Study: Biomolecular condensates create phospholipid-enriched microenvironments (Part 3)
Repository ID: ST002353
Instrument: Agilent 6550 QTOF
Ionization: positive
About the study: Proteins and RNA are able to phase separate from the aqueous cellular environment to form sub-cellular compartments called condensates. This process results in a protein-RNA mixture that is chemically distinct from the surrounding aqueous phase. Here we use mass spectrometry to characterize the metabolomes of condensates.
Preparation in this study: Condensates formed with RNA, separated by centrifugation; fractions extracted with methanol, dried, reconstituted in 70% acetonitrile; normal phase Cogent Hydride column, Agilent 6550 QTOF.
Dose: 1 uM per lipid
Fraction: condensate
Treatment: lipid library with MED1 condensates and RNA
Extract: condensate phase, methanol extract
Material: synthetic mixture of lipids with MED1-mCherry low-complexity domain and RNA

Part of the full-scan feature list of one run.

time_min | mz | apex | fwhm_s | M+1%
26.44 | 99.076 | 8.3e3 | 9 | -
26.46 | 155.071 | 3.5e4 | 29 | -
26.46 | 261.109 | 3.4e4 | 29 | -
26.46 | 313.194 | 2.8e4 | 29 | -
26.46 | 227.201 | 2.8e4 | 29 | -
26.46 | 420.332 | 2.4e4 | 102 | -
26.46 | 210.194 | 2.4e4 | 33 | -
26.46 | 323.186 | 2.4e4 | 32 | -
26.46 | 344.115 | 2.3e4 | 31 | -
26.46 | 187.097 | 2.3e4 | 29 | -
26.46 | 219.104 | 2.1e4 | 29 | -
26.46 | 214.091 | 1.9e4 | 29 | -
26.46 | 179.072 | 1.9e4 | 29 | -
26.46 | 280.164 | 1.7e4 | 33 | -
26.46 | 201.088 | 1.6e4 | 29 | -
26.46 | 289.249 | 1.6e4 | 34 | -
26.46 | 193.123 | 1.5e4 | 29 | -
26.46 | 227.129 | 1.4e4 | 29 | -
26.46 | 253.178 | 1.4e4 | 29 | -
26.46 | 123.081 | 1.4e4 | 37 | -
26.46 | 340.215 | 1.4e4 | 29 | -
26.46 | 253.216 | 1.4e4 | 32 | -
26.46 | 279.230 | 1.2e4 | 33 | -
26.46 | 99.044 | 1.1e4 | 33 | -
26.46 | 233.155 | 1.1e4 | 35 | -
26.46 | 271.205 | 1.0e4 | 12 | -
26.46 | 241.146 | 9.8e3 | 29 | -
26.46 | 239.234 | 9.8e3 | 8 | -
26.46 | 143.107 | 9.5e3 | 29 | -
26.46 | 207.139 | 8.9e3 | 12 | -
26.49 | 205.160 | 2.3e4 | 29 | -
26.49 | 199.170 | 2.0e4 | 29 | -
26.49 | 175.112 | 1.8e4 | 29 | -
26.49 | 236.098 | 1.7e4 | 32 | -
26.49 | 210.122 | 1.7e4 | 29 | -
26.49 | 310.126 | 1.6e4 | 32 | -
26.49 | 287.237 | 1.6e4 | 29 | -
26.49 | 211.170 | 1.2e4 | 35 | -
26.49 | 211.133 | 1.2e4 | 29 | -
26.49 | 102.092 | 1.1e4 | 29 | -
26.49 | 133.051 | 1.0e4 | 33 | -
26.49 | 183.139 | 9.5e3 | 8 | -
26.51 | 341.198 | 2.4e4 | 32 | -
26.51 | 191.107 | 2.3e4 | 29 | -
26.51 | 306.131 | 2.2e4 | 29 | -
26.51 | 132.066 | 1.6e4 | 29 | -
26.51 | 181.123 | 1.5e4 | 32 | -
26.51 | 201.113 | 1.4e4 | 29 | -
26.51 | 197.118 | 1.1e4 | 29 | -
26.51 | 275.257 | 1.1e4 | 4 | -
26.51 | 261.186 | 1.1e4 | 29 | -
26.51 | 211.205 | 1.1e4 | 33 | -
26.51 | 122.097 | 1.0e4 | 4 | -
26.52 | 141.092 | 3.7e4 | 33 | -
26.52 | 285.171 | 2.9e4 | 32 | -
26.52 | 95.086 | 2.1e4 | 29 | -
26.52 | 261.242 | 1.7e4 | 29 | -
26.52 | 239.199 | 1.3e4 | 29 | -
26.52 | 267.232 | 1.3e4 | 29 | -
26.52 | 251.129 | 1.2e4 | 29 | -
26.52 | 247.169 | 1.0e4 | 29 | -
26.54 | 187.073 | 1.8e4 | 29 | -
26.54 | 223.125 | 1.6e4 | 32 | -
26.54 | 213.113 | 1.6e4 | 29 | -
26.54 | 249.147 | 1.2e4 | 9 | -
26.54 | 177.057 | 1.2e4 | 32 | -
26.54 | 269.209 | 1.0e4 | 22 | -
26.54 | 250.189 | 9.1e3 | 6 | -
26.54 | 344.211 | 8.2e3 | 23 | -
26.59 | 267.118 | 4.2e4 | 7 | -
26.59 | 346.005 | 3.7e4 | 7 | -
26.59 | 265.248 | 3.6e4 | 7 | -
26.59 | 322.233 | 3.5e4 | 7 | -
26.59 | 296.211 | 3.5e4 | 7 | -
26.59 | 107.044 | 3.4e4 | 7 | -
26.59 | 239.122 | 2.7e4 | 7 | -
26.59 | 227.195 | 2.5e4 | 7 | -
26.59 | 347.178 | 2.4e4 | 7 | -
26.59 | 282.274 | 2.4e4 | 7 | -
26.59 | 342.222 | 2.4e4 | 7 | -
26.59 | 191.101 | 2.4e4 | 7 | -
26.59 | 341.193 | 2.3e4 | 7 | -
26.59 | 171.133 | 1.9e4 | 7 | -
26.59 | 132.061 | 1.9e4 | 7 | -
26.59 | 207.169 | 1.8e4 | 7 | -
26.59 | 365.162 | 1.8e4 | 7 | -
26.59 | 214.085 | 1.8e4 | 7 | -
26.59 | 261.236 | 1.7e4 | 7 | -
26.59 | 155.101 | 1.7e4 | 7 | -
26.59 | 259.191 | 1.6e4 | 7 | -
26.59 | 273.215 | 1.6e4 | 7 | -
26.59 | 282.239 | 1.4e4 | 7 | -
26.59 | 227.123 | 1.4e4 | 7 | -
26.59 | 253.210 | 1.4e4 | 7 | -
26.59 | 242.170 | 1.4e4 | 7 | -
26.59 | 245.184 | 1.3e4 | 7 | -
26.59 | 211.127 | 1.3e4 | 7 | -
26.59 | 314.091 | 1.3e4 | 7 | -
26.59 | 195.169 | 1.3e4 | 7 | -
26.59 | 167.101 | 1.3e4 | 7 | -
